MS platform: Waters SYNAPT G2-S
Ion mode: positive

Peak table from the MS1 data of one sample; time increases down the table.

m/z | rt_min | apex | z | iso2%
650.167 | 4.37 | 3.1e3 | - | -
326.378 | 4.37 | 2.3e3 | - | -
124.025 | 4.37 | 1.5e3 | - | -
581.318 | 4.37 | 1.3e3 | - | -
149.024 | 4.37 | 1.1e3 | - | -
465.267 | 4.45 | 5.3e3 | - | -
540.281 | 4.45 | 3.0e3 | - | -
537.246 | 4.45 | 2.2e3 | - | -
486.502 | 4.45 | 1.8e3 | - | -
634.194 | 4.45 | 1.8e3 | - | -
352.157 | 4.45 | 1.5e3 | - | -
483.277 | 4.45 | 1.5e3 | - | -
339.260 | 4.45 | 1.3e3 | - | -
211.147 | 4.45 | 1.3e3 | - | -
213.164 | 4.45 | 1.2e3 | - | -
183.116 | 4.45 | 1.2e3 | - | -
237.162 | 4.45 | 1.1e3 | - | -
764.520 | 4.45 | 1.1e3 | - | -
616.344 | 4.51 | 4.9e3 | 1 | -
361.365 | 4.51 | 3.3e3 | - | -
116.107 | 4.51 | 1.9e3 | - | -
306.306 | 4.51 | 1.2e3 | - | -
779.148 | 4.57 | 3.8e3 | 1 | -
706.130 | 4.57 | 2.3e3 | - | -
512.335 | 4.57 | 1.5e3 | - | -
798.546 | 4.57 | 1.4e3 | - | -
358.257 | 4.57 | 1.3e3 | - | -
274.201 | 4.57 | 1.1e3 | - | -
634.254 | 4.66 | 5.0e3 | 1 | -
176.128 | 4.66 | 4.7e3 | - | -
212.958 | 4.66 | 4.2e3 | - | -
618.279 | 4.66 | 2.5e3 | - | -
181.010 | 4.66 | 2.2e3 | - | -
731.134 | 4.66 | 2.2e3 | - | -
198.968 | 4.66 | 2.1e3 | - | -
219.037 | 4.66 | 2.1e3 | - | -
690.282 | 4.66 | 2.0e3 | - | -
707.130 | 4.66 | 1.9e3 | - | -
135.067 | 4.66 | 1.8e3 | - | -
196.984 | 4.66 | 1.8e3 | - | -
174.993 | 4.66 | 1.7e3 | - | -
437.311 | 4.66 | 1.3e3 | - | -
409.281 | 4.72 | 2.6e3 | - | -
365.276 | 4.72 | 1.7e3 | - | -
701.407 | 4.72 | 1.5e3 | 1 | -
122.024 | 4.72 | 1.5e3 | - | -
175.001 | 4.72 | 1.4e3 | - | -
346.310 | 4.72 | 1.4e3 | - | -
782.150 | 4.72 | 1.2e3 | - | -
137.279 | 4.72 | 1.1e3 | - | -
137.301 | 4.72 | 1.1e3 | - | -
309.048 | 4.80 | 6.8e3 | - | -
381.250 | 4.80 | 5.1e3 | - | -
226.038 | 4.80 | 2.3e3 | - | -
478.293 | 4.80 | 1.9e3 | - | -
460.254 | 4.80 | 1.7e3 | - | -
368.424 | 4.80 | 1.3e3 | - | -
356.073 | 4.80 | 1.2e3 | - | -
273.166 | 4.80 | 1.1e3 | - | -
388.393 | 4.80 | 8.2e2 | - | -
508.278 | 4.86 | 1.2e3 | - | -
137.311 | 4.86 | 1.2e3 | - | -
459.474 | 4.86 | 1.1e3 | - | -
349.183 | 4.86 | 7.8e2 | - | -
374.341 | 4.86 | 5.6e2 | - | -
139.098 | 4.94 | 3.0e3 | - | -
228.102 | 4.94 | 1.7e3 | - | -
167.155 | 4.94 | 1.2e3 | - | -
184.181 | 4.94 | 1.0e3 | - | -
402.358 | 4.94 | 9.2e2 | - | -
261.130 | 4.94 | 9.2e2 | - | -
651.532 | 4.94 | 8.4e2 | - | -
139.124 | 4.94 | 7.1e2 | - | -
181.170 | 5.00 | 2.0e3 | - | -
243.944 | 5.00 | 1.2e3 | - | -
158.129 | 5.00 | 1.1e3 | - | -
177.112 | 5.00 | 9.8e2 | - | -
125.108 | 5.00 | 9.1e2 | - | -
386.290 | 5.00 | 8.7e2 | - | -
231.251 | 5.00 | 8.5e2 | - | -
170.166 | 5.00 | 8.4e2 | - | -
668.616 | 5.00 | 7.0e2 | - | -
616.388 | 5.06 | 1.8e3 | - | -
763.217 | 5.06 | 1.4e3 | - | -
199.145 | 5.06 | 1.1e3 | - | -
297.298 | 5.06 | 6.7e2 | - | -
152.057 | 5.14 | 6.3e3 | - | -
336.070 | 5.14 | 4.7e3 | - | -
596.298 | 5.14 | 2.6e3 | 1 | -
253.116 | 5.14 | 1.9e3 | - | -
225.124 | 5.14 | 1.8e3 | - | -
752.233 | 5.14 | 1.5e3 | - | -
432.279 | 5.14 | 1.3e3 | - | -
785.587 | 5.14 | 1.3e3 | - | -
837.233 | 5.14 | 1.3e3 | - | -
206.118 | 5.14 | 1.2e3 | - | -
207.032 | 5.14 | 1.2e3 | - | -
266.999 | 5.14 | 9.8e2 | - | -
252.196 | 5.14 | 7.3e2 | - | -
600.465 | 5.14 | 5.7e2 | - | -
373.274 | 5.20 | 6.4e3 | - | -
297.123 | 5.20 | 5.5e3 | - | -
315.134 | 5.20 | 4.7e3 | - | -
136.062 | 5.20 | 4.5e3 | - | -
786.598 | 5.20 | 3.8e3 | - | -
194.067 | 5.20 | 3.8e3 | - | -
310.201 | 5.20 | 3.4e3 | 1 | -
347.184 | 5.20 | 2.7e3 | - | -
165.066 | 5.20 | 2.7e3 | - | -
660.414 | 5.20 | 2.4e3 | - | -
268.104 | 5.20 | 2.3e3 | - | -
112.896 | 5.20 | 2.2e3 | - | -
297.217 | 5.20 | 2.1e3 | - | -
431.276 | 5.20 | 2.1e3 | - | -
570.352 | 5.20 | 1.6e3 | - | -
430.089 | 5.20 | 1.5e3 | - | -
201.112 | 5.20 | 1.5e3 | - | -
551.632 | 5.20 | 1.4e3 | - | -
226.144 | 5.20 | 1.3e3 | - | -
258.181 | 5.20 | 1.2e3 | - | -
431.087 | 5.20 | 1.1e3 | - | -
114.894 | 5.20 | 1.0e3 | - | -
325.211 | 5.20 | 9.6e2 | - | -
277.191 | 5.20 | 9.4e2 | - | -
342.018 | 5.20 | 8.7e2 | - | -
152.107 | 5.20 | 8.6e2 | - | -
441.320 | 5.20 | 8.3e2 | - | -
137.344 | 5.20 | 7.8e2 | - | -
290.174 | 5.20 | 6.8e2 | - | -
757.556 | 5.20 | 6.0e2 | - | -
399.127 | 5.28 | 4.9e3 | - | -
761.586 | 5.28 | 3.3e3 | 1 | -
120.081 | 5.28 | 3.0e3 | - | -
265.111 | 5.28 | 2.9e3 | - | -
308.185 | 5.28 | 2.7e3 | 1 | -
687.313 | 5.28 | 2.2e3 | - | -
314.149 | 5.28 | 1.8e3 | - | -
271.093 | 5.28 | 1.8e3 | - | -
252.170 | 5.28 | 1.8e3 | - | -
357.068 | 5.28 | 1.6e3 | - | -
703.572 | 5.28 | 1.5e3 | - | -
631.346 | 5.28 | 1.2e3 | - | -
294.206 | 5.28 | 1.2e3 | - | -
212.201 | 5.28 | 1.2e3 | - | -
603.533 | 5.28 | 1.1e3 | - | -
399.256 | 5.28 | 1.0e3 | - | -
214.253 | 5.28 | 1.0e3 | - | -
307.201 | 5.28 | 1.0e3 | - | -
150.113 | 5.28 | 9.4e2 | - | -
608.384 | 5.28 | 9.2e2 | - | -
476.311 | 5.28 | 8.5e2 | - | -
283.049 | 5.28 | 8.4e2 | - | -
328.208 | 5.28 | 8.4e2 | - | -
343.015 | 5.28 | 7.6e2 | - | -
280.191 | 5.28 | 7.5e2 | - | -
626.367 | 5.28 | 6.8e2 | - | -
268.263 | 5.34 | 6.2e3 | 1 | -
330.227 | 5.34 | 3.1e3 | - | -
324.326 | 5.34 | 3.0e3 | - | -
343.295 | 5.34 | 2.7e3 | - | -
334.085 | 5.34 | 1.9e3 | - | -
371.327 | 5.34 | 1.8e3 | - | -
184.170 | 5.34 | 1.3e3 | - | -
564.358 | 5.34 | 1.3e3 | - | -
427.388 | 5.34 | 1.2e3 | - | -
236.164 | 5.34 | 1.1e3 | - | -
242.285 | 5.34 | 9.7e2 | - | -
326.200 | 5.34 | 9.1e2 | - | -
504.107 | 5.34 | 8.9e2 | - | -
283.175 | 5.34 | 8.4e2 | - | -
133.064 | 5.34 | 7.8e2 | - | -
324.198 | 5.34 | 7.3e2 | - | -
293.186 | 5.34 | 6.5e2 | - | -
327.381 | 5.34 | 6.1e2 | - | -
798.533 | 5.43 | 6.6e3 | - | -
558.295 | 5.43 | 6.4e3 | - | -
562.325 | 5.43 | 5.8e3 | - | -
820.522 | 5.43 | 5.7e3 | - | -
835.237 | 5.43 | 5.6e3 | 1 | 16
227.140 | 5.43 | 5.4e3 | - | -
560.310 | 5.43 | 4.4e3 | - | -
843.678 | 5.43 | 3.6e3 | 1 | -
606.294 | 5.43 | 3.4e3 | - | -
688.343 | 5.43 | 3.3e3 | 1 | -
634.253 | 5.43 | 3.2e3 | - | -
217.166 | 5.43 | 2.9e3 | - | -
318.226 | 5.43 | 2.6e3 | - | -
296.294 | 5.43 | 2.3e3 | - | -
393.159 | 5.43 | 2.3e3 | - | -
334.337 | 5.43 | 2.3e3 | - | -
845.696 | 5.43 | 2.2e3 | - | -
582.291 | 5.43 | 2.2e3 | - | -
309.048 | 5.43 | 2.1e3 | - | -
563.263 | 5.43 | 2.1e3 | - | -
189.135 | 5.43 | 2.0e3 | - | -
815.643 | 5.43 | 1.9e3 | - | -
822.540 | 5.43 | 1.9e3 | - | -
327.200 | 5.43 | 1.7e3 | - | -
831.679 | 5.43 | 1.7e3 | - | -
797.515 | 5.43 | 1.2e3 | - | -
111.092 | 5.43 | 1.1e3 | - | -
399.357 | 5.43 | 9.9e2 | - | -
170.130 | 5.43 | 9.1e2 | - | -
283.262 | 5.43 | 9.0e2 | - | -
286.311 | 5.43 | 8.9e2 | - | -
190.143 | 5.43 | 7.4e2 | - | -
195.186 | 5.43 | 7.3e2 | - | -
192.138 | 5.43 | 6.9e2 | - | -
237.232 | 5.43 | 6.4e2 | - | -
281.100 | 5.43 | 5.2e2 | - | -
381.251 | 5.49 | 4.5e3 | - | -
258.170 | 5.49 | 4.2e3 | - | -
664.343 | 5.49 | 3.5e3 | 1 | -
302.219 | 5.49 | 3.3e3 | - | -
125.108 | 5.49 | 3.0e3 | - | -
322.212 | 5.49 | 2.3e3 | - | -
234.963 | 5.49 | 2.2e3 | - | -
348.325 | 5.49 | 1.5e3 | - | -
250.192 | 5.49 | 1.3e3 | - | -
125.071 | 5.49 | 1.1e3 | - | -
430.388 | 5.49 | 1.0e3 | - | -
209.201 | 5.49 | 8.8e2 | - | -
170.166 | 5.49 | 8.1e2 | - | -
237.196 | 5.49 | 7.7e2 | - | -
721.504 | 5.55 | 6.7e3 | 1 | 15
644.375 | 5.55 | 3.6e3 | 1 | -
642.359 | 5.55 | 2.2e3 | - | -
305.157 | 5.55 | 1.8e3 | - | -
464.282 | 5.55 | 1.2e3 | - | -
679.361 | 5.55 | 1.2e3 | - | -
369.383 | 5.55 | 1.1e3 | - | -
305.185 | 5.55 | 7.7e2 | - | -
124.087 | 5.55 | 6.6e2 | - | -
228.103 | 5.55 | 6.4e2 | - | -
616.345 | 5.63 | 5.3e3 | - | -
751.230 | 5.63 | 3.3e3 | - | -
102.092 | 5.63 | 1.9e3 | - | -
779.151 | 5.63 | 1.4e3 | - | -
277.102 | 5.63 | 1.1e3 | - | -
138.042 | 5.63 | 6.9e2 | - | -
164.129 | 5.63 | 6.6e2 | - | -
129.103 | 5.63 | 6.1e2 | - | -
230.248 | 5.69 | 4.3e3 | - | -
258.279 | 5.69 | 3.2e3 | 1 | -
374.254 | 5.69 | 2.0e3 | - | -
780.148 | 5.69 | 1.1e3 | - | -
225.161 | 5.69 | 1.0e3 | - | -
139.124 | 5.69 | 9.1e2 | - | -
199.180 | 5.69 | 7.5e2 | - | -
664.456 | 5.77 | 1.4e3 | - | -
285.334 | 5.77 | 1.3e3 | - | -
263.139 | 5.77 | 9.8e2 | - | -
210.158 | 5.77 | 7.3e2 | - | -
577.368 | 5.77 | 6.1e2 | - | -
136.077 | 5.77 | 6.1e2 | - | -
630.218 | 5.83 | 3.7e3 | - | -
465.239 | 5.83 | 3.2e3 | - | -
386.276 | 5.83 | 2.8e3 | - | -
249.134 | 5.83 | 2.0e3 | - | -
293.225 | 5.83 | 1.7e3 | - | -
182.191 | 5.83 | 1.5e3 | - | -
483.251 | 5.83 | 1.1e3 | - | -
273.167 | 5.83 | 9.9e2 | - | -
388.393 | 5.83 | 7.7e2 | - | -
627.540 | 5.83 | 7.4e2 | - | -
106.050 | 5.91 | 5.6e3 | - | -
207.113 | 5.91 | 4.5e3 | - | -
309.217 | 5.91 | 2.9e3 | 1 | -
323.196 | 5.91 | 2.6e3 | - | -
606.216 | 5.91 | 2.5e3 | - | -
374.272 | 5.91 | 1.9e3 | - | -
304.176 | 5.91 | 1.5e3 | - | -
159.117 | 5.91 | 8.8e2 | - | -
142.035 | 5.91 | 5.3e2 | - | -
103.956 | 5.91 | 4.7e2 | - | -
441.239 | 5.97 | 5.4e3 | - | -
421.270 | 5.97 | 4.7e3 | - | -
544.265 | 5.97 | 4.7e3 | - | -
373.273 | 5.97 | 3.8e3 | - | -
683.255 | 5.97 | 3.8e3 | - | -
629.312 | 5.97 | 3.4e3 | - | -
524.297 | 5.97 | 3.2e3 | - | -
387.289 | 5.97 | 1.1e3 | - | -
227.187 | 5.97 | 8.7e2 | - | -
445.291 | 5.97 | 7.8e2 | - | -
199.147 | 5.97 | 7.5e2 | - | -
213.163 | 5.97 | 6.6e2 | - | -
153.139 | 5.97 | 6.4e2 | - | -
313.321 | 5.97 | 5.6e2 | - | -
271.201 | 5.97 | 5.2e2 | - | -
109.102 | 5.97 | 5.1e2 | - | -
195.157 | 5.97 | 4.9e2 | - | -
155.011 | 6.03 | 4.8e3 | - | -
699.216 | 6.03 | 3.9e3 | - | -
606.307 | 6.03 | 3.8e3 | - | -
429.320 | 6.03 | 3.2e3 | - | -
601.332 | 6.03 | 2.5e3 | - | -
796.530 | 6.03 | 2.0e3 | - | -
443.251 | 6.03 | 2.0e3 | - | -
146.027 | 6.03 | 1.8e3 | - | -
203.180 | 6.03 | 1.8e3 | - | -
522.282 | 6.03 | 1.3e3 | - | -
479.184 | 6.03 | 1.2e3 | - | -
431.275 | 6.03 | 1.1e3 | - | -
185.133 | 6.03 | 1.1e3 | - | -
131.086 | 6.03 | 8.1e2 | - | -
133.102 | 6.03 | 7.7e2 | - | -
533.344 | 6.03 | 6.2e2 | - | -
283.050 | 6.03 | 5.8e2 | - | -
480.271 | 6.11 | 5.4e3 | - | -
266.139 | 6.11 | 3.8e3 | - | -
536.236 | 6.11 | 3.4e3 | - | -
327.290 | 6.11 | 2.6e3 | - | -
601.276 | 6.11 | 2.4e3 | - | -
393.239 | 6.11 | 1.9e3 | - | -
569.304 | 6.11 | 1.7e3 | - | -
359.257 | 6.11 | 1.6e3 | - | -
657.239 | 6.11 | 1.3e3 | - | -
261.130 | 6.11 | 1.0e3 | - | -
619.290 | 6.11 | 8.9e2 | - | -
164.057 | 6.17 | 6.1e3 | - | -
678.356 | 6.17 | 5.8e3 | - | -
337.273 | 6.17 | 5.5e3 | - | -
579.291 | 6.17 | 4.2e3 | - | -
635.255 | 6.17 | 3.8e3 | - | -
662.382 | 6.17 | 3.2e3 | - | -
640.401 | 6.17 | 3.0e3 | - | -
229.155 | 6.17 | 2.8e3 | - | -
231.086 | 6.17 | 2.7e3 | - | -
365.157 | 6.17 | 1.8e3 | - | -
124.025 | 6.17 | 1.8e3 | - | -
246.124 | 6.17 | 1.7e3 | - | -
277.105 | 6.17 | 1.5e3 | - | -
321.131 | 6.17 | 1.5e3 | - | -
233.079 | 6.17 | 1.0e3 | - | -
276.159 | 6.17 | 1.0e3 | - | -
429.239 | 6.17 | 7.6e2 | - | -
175.148 | 6.17 | 6.6e2 | - | -
138.092 | 6.17 | 4.9e2 | - | -
595.283 | 6.25 | 6.6e3 | 1 | -
173.129 | 6.25 | 5.7e3 | - | -
648.295 | 6.25 | 5.5e3 | - | -
649.213 | 6.25 | 3.8e3 | - | -
626.313 | 6.25 | 3.4e3 | - | -
311.237 | 6.25 | 3.1e3 | - | -
630.220 | 6.25 | 2.9e3 | - | -
129.055 | 6.25 | 2.1e3 | - | -
224.128 | 6.25 | 1.6e3 | - | -
116.071 | 6.25 | 1.5e3 | - | -
551.306 | 6.25 | 1.4e3 | 1 | -
140.002 | 6.25 | 8.7e2 | - | -
327.381 | 6.25 | 6.7e2 | - | -
568.263 | 6.31 | 6.0e3 | - | -
244.154 | 6.31 | 5.4e3 | - | -
627.291 | 6.31 | 5.1e3 | - | -
524.296 | 6.31 | 3.3e3 | - | -
544.264 | 6.31 | 3.0e3 | - | -
629.306 | 6.31 | 2.4e3 | - | -
779.145 | 6.31 | 1.3e3 | - | -
311.258 | 6.31 | 7.2e2 | - | -
567.317 | 6.40 | 2.2e3 | - | -
537.166 | 6.40 | 1.8e3 | - | -
520.261 | 6.40 | 1.1e3 | - | -
641.281 | 6.40 | 9.3e2 | - | -
235.014 | 6.46 | 6.0e3 | - | -
635.061 | 6.46 | 5.3e3 | - | -
635.136 | 6.46 | 5.2e3 | - | -
619.087 | 6.46 | 4.1e3 | - | -
153.041 | 6.46 | 3.7e3 | - | -
327.141 | 6.46 | 3.5e3 | - | -
651.035 | 6.46 | 3.1e3 | - | -
597.106 | 6.46 | 2.9e3 | - | -
367.056 | 6.46 | 2.4e3 | - | -
219.037 | 6.46 | 1.9e3 | - | -
781.152 | 6.46 | 1.0e3 | - | -
313.051 | 6.52 | 5.6e3 | - | -
290.196 | 6.52 | 4.3e3 | - | -
599.261 | 6.52 | 1.3e3 | - | -
578.334 | 6.52 | 8.0e2 | - | -
288.180 | 6.60 | 5.6e3 | - | -
511.213 | 6.60 | 3.6e3 | - | -
639.193 | 6.60 | 3.0e3 | - | -
555.240 | 6.60 | 2.4e3 | - | -
356.071 | 6.60 | 1.3e3 | - | -
836.247 | 6.60 | 7.1e2 | - | -
398.173 | 6.66 | 4.7e3 | - | -
354.184 | 6.66 | 4.0e3 | - | -
209.154 | 6.66 | 2.2e3 | - | -
360.177 | 6.66 | 1.5e3 | - | -
781.556 | 6.66 | 1.2e3 | - | -
525.373 | 6.66 | 1.1e3 | - | -
757.555 | 6.66 | 9.5e2 | - | -
701.406 | 6.66 | 9.5e2 | - | -
764.518 | 6.66 | 9.3e2 | - | -
445.293 | 6.66 | 6.9e2 | - | -
792.550 | 6.66 | 6.4e2 | - | -
637.388 | 6.66 | 5.6e2 | - | -
319.136 | 6.74 | 6.0e3 | - | -
337.252 | 6.74 | 5.7e3 | - | -
554.253 | 6.74 | 5.3e3 | - | -
